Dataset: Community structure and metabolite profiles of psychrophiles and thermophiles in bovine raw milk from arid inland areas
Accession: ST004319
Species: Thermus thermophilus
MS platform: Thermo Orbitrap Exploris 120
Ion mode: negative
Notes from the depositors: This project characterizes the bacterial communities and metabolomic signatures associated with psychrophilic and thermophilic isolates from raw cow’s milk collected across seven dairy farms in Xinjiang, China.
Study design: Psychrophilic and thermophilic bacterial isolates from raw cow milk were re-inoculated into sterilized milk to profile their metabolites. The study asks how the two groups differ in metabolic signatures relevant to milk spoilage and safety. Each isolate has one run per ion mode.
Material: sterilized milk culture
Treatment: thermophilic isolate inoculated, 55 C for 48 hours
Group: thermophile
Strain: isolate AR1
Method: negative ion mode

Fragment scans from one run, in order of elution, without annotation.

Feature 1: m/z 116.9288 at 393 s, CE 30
99.9261 : 20 | 116.9288 : 1000

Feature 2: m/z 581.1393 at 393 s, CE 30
142.9146 : 384 | 187.0182 : 436 | 248.8230 : 396 | 338.8041 : 469 | 534.1387 : 483 | 535.1396 : 1000

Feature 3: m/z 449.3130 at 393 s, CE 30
83.9707 : 442 | 89.0692 : 411 | 171.0171 : 424 | 187.8483 : 423 | 269.0373 : 508 | 270.0380 : 631 | 271.0329 : 1000 | 393.1984 : 425

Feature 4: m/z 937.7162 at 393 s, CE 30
99.9152 : 171 | 100.9338 : 1000 | 200.9942 : 180 | 672.1395 : 201

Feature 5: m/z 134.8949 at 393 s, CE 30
134.8684 : 26 | 134.8950 : 1000 | 134.9164 : 6 | 134.9219 : 7 | 134.9393 : 6

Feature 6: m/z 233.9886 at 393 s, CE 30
66.9076 : 15 | 148.9934 : 17 | 233.9888 : 1000

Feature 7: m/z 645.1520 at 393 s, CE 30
199.1697 : 278 | 255.2331 : 232 | 339.0610 : 216 | 359.0706 : 182 | 379.0766 : 196 | 399.0822 : 482 | 419.0891 : 295 | 439.0969 : 169 | 459.1022 : 150 | 479.1101 : 259 | 511.1696 : 279 | 512.1698 : 731 | 513.1697 : 460 | 627.5218 : 1000

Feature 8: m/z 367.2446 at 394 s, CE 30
99.9814 : 978 | 197.9014 : 874 | 219.0541 : 923 | 295.1637 : 922 | 335.2221 : 1000

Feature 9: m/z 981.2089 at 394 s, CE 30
489.0480 : 681 | 595.1024 : 670 | 615.0958 : 700 | 616.1102 : 629 | 635.1130 : 965 | 636.1198 : 1000 | 655.1184 : 661 | 656.1208 : 879 | 675.1267 : 608 | 696.1318 : 774 | 715.1425 : 708 | 736.1418 : 532 | 755.1477 : 548 | 756.1504 : 606

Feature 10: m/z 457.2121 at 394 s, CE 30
64.0635 : 64 | 109.0323 : 63 | 392.2353 : 455 | 393.1876 : 1000 | 394.1988 : 125 | 410.2475 : 329 | 411.2470 : 370 | 448.7063 : 76

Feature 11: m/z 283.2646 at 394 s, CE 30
160.9378 : 21 | 283.2644 : 1000

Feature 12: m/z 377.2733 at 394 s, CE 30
55.0024 : 1000 | 69.1635 : 834 | 139.2816 : 905 | 151.0432 : 884 | 224.9854 : 916

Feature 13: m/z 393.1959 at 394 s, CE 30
85.8905 : 6 | 137.1689 : 6 | 140.9016 : 6 | 185.1629 : 5 | 206.0882 : 6 | 335.1162 : 8 | 375.1851 : 12 | 393.1963 : 1000

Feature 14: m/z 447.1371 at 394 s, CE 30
113.0269 : 41 | 126.1205 : 42 | 149.9844 : 47 | 269.0343 : 1000 | 270.0361 : 74 | 281.1931 : 43 | 393.1956 : 371 | 394.1992 : 49 | 440.8209 : 42

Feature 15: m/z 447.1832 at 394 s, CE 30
269.0344 : 1000 | 270.0349 : 100 | 287.0446 : 36 | 362.1555 : 28 | 393.1962 : 413 | 394.1980 : 49 | 401.1326 : 43 | 411.2029 : 20 | 430.2196 : 20

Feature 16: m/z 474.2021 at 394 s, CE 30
61.9885 : 1000 | 83.0520 : 48 | 83.1047 : 56 | 338.8441 : 59 | 341.0750 : 230 | 342.0755 : 123 | 383.1208 : 79 | 383.7430 : 60 | 384.1231 : 69

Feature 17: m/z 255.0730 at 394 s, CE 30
74.3779 : 980 | 84.2414 : 906 | 103.4981 : 896 | 124.4582 : 965 | 243.2495 : 1000

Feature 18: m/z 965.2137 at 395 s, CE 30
499.0760 : 238 | 519.0817 : 367 | 539.0883 : 468 | 559.0953 : 601 | 579.1019 : 745 | 599.1083 : 949 | 619.1148 : 1000 | 639.1218 : 906 | 659.1270 : 871 | 679.1333 : 572 | 699.1403 : 479 | 719.1467 : 471 | 739.1536 : 475 | 759.1602 : 184

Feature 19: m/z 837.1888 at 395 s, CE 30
411.0635 : 248 | 431.0679 : 220 | 451.0793 : 293 | 471.0825 : 536 | 491.0927 : 643 | 511.0958 : 959 | 531.1042 : 899 | 551.1076 : 1000 | 571.1174 : 628 | 591.1208 : 514 | 611.1205 : 646 | 631.1307 : 604 | 786.6566 : 205 | 818.3139 : 332

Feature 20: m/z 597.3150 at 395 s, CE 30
125.9063 : 25 | 203.9209 : 22 | 387.7421 : 29 | 464.2860 : 32 | 493.2335 : 30 | 551.3092 : 1000 | 552.3108 : 194

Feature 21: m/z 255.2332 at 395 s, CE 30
230.7594 : 25 | 255.2333 : 1000

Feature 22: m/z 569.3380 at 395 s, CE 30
391.2347 : 1000 | 392.2369 : 120 | 505.3219 : 30 | 523.3315 : 43

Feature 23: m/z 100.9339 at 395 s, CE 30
73.0297 : 19 | 100.9339 : 1000

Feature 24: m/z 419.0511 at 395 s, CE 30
286.9589 : 153 | 304.9644 : 164 | 401.0373 : 136 | 419.0512 : 1000

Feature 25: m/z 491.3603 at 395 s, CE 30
433.2641 : 1000 | 434.2657 : 125

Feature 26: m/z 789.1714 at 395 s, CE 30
115.9985 : 195 | 116.9288 : 1000 | 152.9968 : 650 | 168.0887 : 180 | 243.2454 : 207 | 279.2344 : 359 | 281.2504 : 401 | 283.2653 : 857 | 419.2562 : 230 | 437.0651 : 242 | 483.0823 : 206

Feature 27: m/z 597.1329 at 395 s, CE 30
110.1022 : 30 | 195.8819 : 29 | 210.7507 : 25 | 243.9698 : 29 | 426.9796 : 38 | 464.2763 : 47 | 506.3242 : 58 | 525.3437 : 29 | 551.1989 : 43 | 551.3085 : 1000 | 552.3110 : 79

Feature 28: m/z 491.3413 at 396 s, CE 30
433.2638 : 1000 | 434.2658 : 126

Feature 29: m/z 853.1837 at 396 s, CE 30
196.8953 : 836 | 255.2375 : 986 | 612.2935 : 863 | 771.9312 : 1000 | 774.1196 : 828

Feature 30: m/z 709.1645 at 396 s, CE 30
274.8811 : 519 | 363.0629 : 459 | 383.0727 : 421 | 388.9668 : 941 | 390.9680 : 642 | 403.0720 : 382 | 423.0824 : 583 | 443.0882 : 1000 | 463.0943 : 786 | 483.1057 : 393 | 523.1144 : 910 | 541.2510 : 616 | 583.2985 : 991 | 663.5006 : 471

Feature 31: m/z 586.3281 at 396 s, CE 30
61.9885 : 1000 | 133.9552 : 46 | 419.0518 : 364 | 461.1006 : 226 | 485.3101 : 57 | 533.1335 : 50

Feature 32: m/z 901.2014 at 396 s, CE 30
116.9287 : 192 | 455.0690 : 219 | 475.0745 : 330 | 495.0806 : 397 | 515.0900 : 649 | 535.0940 : 705 | 555.1025 : 851 | 575.1093 : 953 | 595.1158 : 1000 | 615.1207 : 958 | 635.1272 : 526 | 655.1323 : 586 | 675.1415 : 559 | 695.1484 : 389

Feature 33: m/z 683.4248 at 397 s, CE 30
505.3214 : 1000 | 506.3232 : 163 | 637.4165 : 21

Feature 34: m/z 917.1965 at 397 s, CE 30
110.9346 : 346 | 116.9290 : 1000 | 118.1419 : 375 | 551.0909 : 439 | 571.1038 : 442 | 591.1019 : 505 | 611.1094 : 437 | 631.1149 : 539 | 651.1262 : 385

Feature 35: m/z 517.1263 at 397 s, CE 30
190.9894 : 193 | 255.8329 : 179 | 340.2365 : 268 | 342.9619 : 199 | 347.0118 : 285 | 349.0114 : 222 | 383.1230 : 342 | 384.1241 : 1000 | 385.1183 : 423

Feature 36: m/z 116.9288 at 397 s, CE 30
99.9260 : 19 | 116.9288 : 1000

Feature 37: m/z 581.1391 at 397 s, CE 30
258.9620 : 729 | 260.0279 : 736 | 311.3228 : 547 | 534.1420 : 918 | 535.1373 : 1000

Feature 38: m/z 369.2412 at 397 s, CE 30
158.1682 : 544 | 168.9902 : 954 | 209.0684 : 648 | 323.1537 : 868 | 323.3355 : 1000

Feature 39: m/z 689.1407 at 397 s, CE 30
110.9862 : 37 | 112.0043 : 26 | 241.2186 : 66 | 253.2176 : 123 | 255.2334 : 75 | 267.2362 : 34 | 285.3505 : 29 | 388.9039 : 47 | 388.9678 : 1000 | 389.9687 : 144 | 503.0548 : 289 | 521.0670 : 56

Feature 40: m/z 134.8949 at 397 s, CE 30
134.8684 : 25 | 134.8950 : 1000 | 134.9159 : 5 | 134.9223 : 7 | 134.9395 : 7

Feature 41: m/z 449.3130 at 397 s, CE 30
234.0407 : 403 | 271.0332 : 1000 | 346.7694 : 354 | 415.6523 : 378

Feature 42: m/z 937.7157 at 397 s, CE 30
100.9342 : 1000 | 116.9288 : 606 | 368.7715 : 409 | 469.7021 : 472 | 627.2540 : 576

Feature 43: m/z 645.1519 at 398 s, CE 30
255.2337 : 162 | 319.0569 : 109 | 359.0683 : 207 | 379.0771 : 198 | 399.0817 : 439 | 419.0884 : 305 | 439.0985 : 146 | 459.1037 : 118 | 466.2769 : 144 | 479.1092 : 248 | 511.1656 : 324 | 512.1705 : 777 | 513.1681 : 616 | 627.5217 : 1000

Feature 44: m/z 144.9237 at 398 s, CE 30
73.6896 : 67 | 91.7141 : 59 | 93.9798 : 55 | 99.8361 : 66 | 100.9339 : 1000 | 109.4573 : 55

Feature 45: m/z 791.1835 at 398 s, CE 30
116.9287 : 839 | 134.8950 : 488 | 219.9515 : 396 | 255.2342 : 1000 | 281.2491 : 855 | 504.0960 : 430 | 640.9936 : 546

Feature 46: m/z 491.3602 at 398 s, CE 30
76.8795 : 33 | 138.0558 : 32 | 154.9807 : 33 | 211.2552 : 33 | 268.1371 : 33 | 398.1489 : 33 | 433.2680 : 53 | 434.2663 : 455 | 435.2629 : 1000 | 436.2654 : 111

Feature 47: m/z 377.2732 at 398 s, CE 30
129.1648 : 800 | 142.1430 : 942 | 143.8806 : 1000 | 209.2067 : 902

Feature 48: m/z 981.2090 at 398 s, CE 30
116.9291 : 611 | 255.2353 : 531 | 279.2331 : 504 | 281.2476 : 745 | 595.0986 : 797 | 615.1052 : 780 | 635.1149 : 1000 | 655.1148 : 698 | 675.1237 : 808 | 715.1305 : 579 | 755.1533 : 661 | 934.6687 : 448

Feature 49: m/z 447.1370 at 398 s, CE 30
225.0084 : 22 | 269.0345 : 1000 | 270.0353 : 73 | 287.0437 : 38 | 362.1561 : 26 | 401.1334 : 37

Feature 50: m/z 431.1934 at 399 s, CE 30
100.9341 : 50 | 105.0021 : 47 | 160.8999 : 60 | 162.9178 : 65 | 178.9118 : 192 | 341.0736 : 123 | 413.1820 : 145 | 431.1940 : 1000

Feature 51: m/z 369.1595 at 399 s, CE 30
89.0428 : 203 | 107.8556 : 198 | 110.9446 : 169 | 149.0100 : 423 | 175.1143 : 171 | 223.0293 : 1000 | 285.7120 : 167 | 325.1475 : 188

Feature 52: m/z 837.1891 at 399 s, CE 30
431.0683 : 313 | 451.0739 : 231 | 471.0830 : 497 | 491.0907 : 571 | 511.0966 : 511 | 531.1038 : 896 | 551.1087 : 1000 | 571.1160 : 623 | 591.1208 : 403 | 607.3124 : 166 | 611.1260 : 455 | 631.1330 : 599 | 632.1423 : 145 | 704.2386 : 182

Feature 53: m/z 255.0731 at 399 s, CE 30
66.7810 : 1000

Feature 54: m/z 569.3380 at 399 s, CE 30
391.2348 : 1000 | 392.2373 : 117 | 505.3224 : 29 | 523.3320 : 51

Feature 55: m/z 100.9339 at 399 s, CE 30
50.9410 : 8 | 73.0298 : 18 | 100.9339 : 1000

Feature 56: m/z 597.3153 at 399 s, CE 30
96.9468 : 30 | 148.1876 : 24 | 161.9550 : 43 | 221.0279 : 30 | 343.1822 : 31 | 353.6947 : 29 | 419.2638 : 42 | 438.6951 : 26 | 464.2762 : 60 | 493.2348 : 49 | 551.3090 : 1000 | 552.3100 : 147

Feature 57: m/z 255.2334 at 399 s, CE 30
100.6947 : 24 | 255.2334 : 1000

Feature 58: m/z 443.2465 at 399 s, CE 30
102.0563 : 32 | 167.0356 : 64 | 182.0584 : 86 | 219.0658 : 48 | 287.1295 : 56 | 359.1542 : 1000 | 360.1551 : 113 | 379.1935 : 32 | 411.2180 : 72 | 427.2172 : 534 | 428.2206 : 234 | 443.2515 : 70

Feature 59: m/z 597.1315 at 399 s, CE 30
114.1300 : 26 | 214.9943 : 29 | 419.0549 : 31 | 419.2661 : 45 | 464.2772 : 101 | 465.2756 : 49 | 493.2324 : 51 | 506.3272 : 39 | 551.1999 : 34 | 551.3093 : 1000 | 552.3115 : 126

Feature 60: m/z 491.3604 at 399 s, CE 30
139.9367 : 34 | 170.0659 : 36 | 272.9474 : 35 | 331.1544 : 34 | 434.2669 : 396 | 435.2641 : 1000 | 436.2651 : 86

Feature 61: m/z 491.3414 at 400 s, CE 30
433.2639 : 1000 | 434.2661 : 132

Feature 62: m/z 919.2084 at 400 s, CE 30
116.9288 : 977 | 212.1476 : 478 | 254.0300 : 476 | 533.0967 : 548 | 573.1125 : 755 | 593.1039 : 449 | 613.1215 : 869 | 633.1292 : 521 | 653.1392 : 511 | 741.6073 : 1000 | 852.0695 : 529

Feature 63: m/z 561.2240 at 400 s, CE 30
290.8495 : 56 | 383.1211 : 1000 | 384.1222 : 138 | 552.1428 : 55

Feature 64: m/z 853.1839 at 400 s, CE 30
116.9289 : 671 | 134.8954 : 891 | 196.8958 : 636 | 303.2339 : 753 | 329.2494 : 703 | 441.0540 : 588 | 461.0598 : 675 | 527.0931 : 759 | 547.0982 : 758 | 567.1044 : 736 | 587.1090 : 899 | 607.1174 : 690 | 627.1212 : 1000 | 647.1292 : 612

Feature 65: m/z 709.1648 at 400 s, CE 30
274.8799 : 372 | 279.2321 : 375 | 383.0668 : 644 | 388.9661 : 685 | 390.9630 : 455 | 403.0749 : 654 | 423.0850 : 559 | 443.0884 : 788 | 463.0951 : 786 | 523.1149 : 646 | 541.2507 : 1000 | 543.1223 : 346 | 583.2941 : 851 | 651.3566 : 381

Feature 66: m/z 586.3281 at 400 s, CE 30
61.9885 : 1000 | 112.8672 : 48 | 116.0526 : 57 | 181.9246 : 40 | 419.0495 : 384 | 460.7139 : 56 | 461.1020 : 151 | 541.2589 : 72

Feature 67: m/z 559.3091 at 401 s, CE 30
61.0526 : 53 | 108.0977 : 53 | 167.1999 : 54 | 337.7080 : 61 | 369.2483 : 52 | 391.2347 : 1000 | 392.2359 : 91 | 523.3327 : 83 | 559.3079 : 76

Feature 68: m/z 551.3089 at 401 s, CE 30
280.7917 : 10 | 383.1215 : 11 | 391.2308 : 18 | 419.2686 : 11 | 493.2329 : 107 | 494.2339 : 18 | 511.2391 : 14 | 551.3097 : 1000

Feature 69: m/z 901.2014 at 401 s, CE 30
116.9290 : 374 | 455.0698 : 220 | 475.0747 : 366 | 495.0830 : 541 | 515.0897 : 601 | 535.0952 : 703 | 555.1015 : 829 | 575.1085 : 995 | 595.1149 : 1000 | 615.1204 : 792 | 635.1276 : 679 | 655.1337 : 577 | 675.1400 : 553 | 695.1487 : 391

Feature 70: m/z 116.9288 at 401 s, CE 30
99.9261 : 22 | 116.9289 : 1000

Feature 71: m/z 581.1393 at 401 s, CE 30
169.0739 : 555 | 289.6972 : 559 | 310.9042 : 711 | 534.1374 : 774 | 535.1426 : 1000

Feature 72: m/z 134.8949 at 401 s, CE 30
134.8686 : 22 | 134.8951 : 1000 | 134.9221 : 7 | 134.9396 : 6

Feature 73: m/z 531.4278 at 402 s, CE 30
124.8426 : 235 | 155.8766 : 234 | 214.2571 : 279 | 214.9711 : 236 | 244.8322 : 641 | 245.8307 : 338 | 260.8245 : 355 | 274.6956 : 253 | 301.0544 : 283 | 396.1956 : 1000 | 513.1634 : 371

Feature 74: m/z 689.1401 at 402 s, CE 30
78.9595 : 45 | 110.9851 : 50 | 241.2180 : 101 | 253.2177 : 223 | 255.2341 : 95 | 267.2356 : 56 | 388.9028 : 40 | 388.9680 : 1000 | 389.9686 : 155 | 393.3137 : 33 | 432.3582 : 32 | 466.5694 : 29 | 503.0555 : 308 | 521.0618 : 56

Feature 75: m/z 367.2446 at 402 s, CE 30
70.0890 : 21 | 299.2600 : 50 | 309.1017 : 145 | 349.1700 : 1000 | 350.1720 : 95 | 351.1481 : 36

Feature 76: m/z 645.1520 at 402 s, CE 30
76.0488 : 76 | 86.8732 : 81 | 208.9810 : 82 | 255.2333 : 84 | 399.0823 : 108 | 495.8961 : 87 | 511.1689 : 88 | 512.1732 : 397 | 513.1678 : 322 | 586.3658 : 76 | 627.5213 : 1000

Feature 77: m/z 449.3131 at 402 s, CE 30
64.4562 : 302 | 66.6456 : 323 | 69.6921 : 363 | 71.1446 : 287 | 94.2758 : 298 | 97.3236 : 306 | 117.2657 : 339 | 213.7682 : 320 | 271.0322 : 1000

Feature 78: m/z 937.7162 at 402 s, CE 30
100.9342 : 1000 | 116.9288 : 920 | 234.3056 : 673 | 356.5804 : 794 | 591.3666 : 843

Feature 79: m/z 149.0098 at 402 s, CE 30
41.9987 : 19 | 74.9914 : 6 | 93.0015 : 8 | 106.0049 : 26 | 149.0099 : 1000

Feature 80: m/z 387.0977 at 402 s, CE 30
55.9557 : 912 | 91.7851 : 1000 | 93.0434 : 957 | 131.2758 : 984 | 183.4785 : 885 | 192.9941 : 795 | 329.6062 : 842

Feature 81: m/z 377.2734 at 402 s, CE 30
95.0242 : 864 | 306.2050 : 1000

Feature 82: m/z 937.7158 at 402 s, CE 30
116.9288 : 1000 | 239.8035 : 317 | 287.9771 : 302 | 596.2315 : 365

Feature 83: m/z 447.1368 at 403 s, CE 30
104.9364 : 46 | 225.0095 : 168 | 269.0343 : 1000 | 270.0343 : 63

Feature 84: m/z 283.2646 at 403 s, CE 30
282.2501 : 41 | 283.1977 : 23 | 283.2293 : 80 | 283.2646 : 1000

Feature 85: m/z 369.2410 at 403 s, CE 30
54.0683 : 523 | 75.8827 : 539 | 83.9459 : 552 | 168.9903 : 904 | 323.1578 : 769 | 323.3346 : 1000

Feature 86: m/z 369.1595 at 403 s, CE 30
58.0720 : 66 | 60.0831 : 70 | 118.9934 : 139 | 168.9898 : 1000 | 209.0678 : 419 | 218.9860 : 106 | 307.9080 : 81 | 323.1545 : 970 | 323.3331 : 909 | 350.1705 : 107 | 351.1690 : 151

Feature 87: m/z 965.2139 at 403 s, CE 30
479.0661 : 249 | 499.0739 : 385 | 519.0836 : 520 | 539.0901 : 636 | 559.0962 : 567 | 579.1037 : 861 | 599.1061 : 1000 | 619.1153 : 970 | 639.1185 : 897 | 659.1245 : 887 | 679.1335 : 747 | 699.1413 : 587 | 719.1458 : 674 | 739.1490 : 507

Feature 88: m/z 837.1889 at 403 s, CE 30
116.9291 : 481 | 241.0117 : 417 | 283.2654 : 507 | 431.0707 : 375 | 451.0722 : 527 | 471.0840 : 418 | 491.0914 : 853 | 511.0945 : 649 | 531.1055 : 1000 | 551.1073 : 734 | 571.1174 : 618 | 591.1208 : 586 | 611.1291 : 664 | 631.1352 : 659

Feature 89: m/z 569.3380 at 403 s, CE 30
391.2347 : 1000 | 392.2370 : 118 | 505.3218 : 30 | 523.3322 : 44

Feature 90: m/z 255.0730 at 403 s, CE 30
54.9021 : 875 | 82.4838 : 940 | 116.2132 : 874 | 139.5146 : 1000 | 206.6510 : 969

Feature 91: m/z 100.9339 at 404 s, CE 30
73.0296 : 36 | 73.8874 : 13 | 100.9339 : 1000
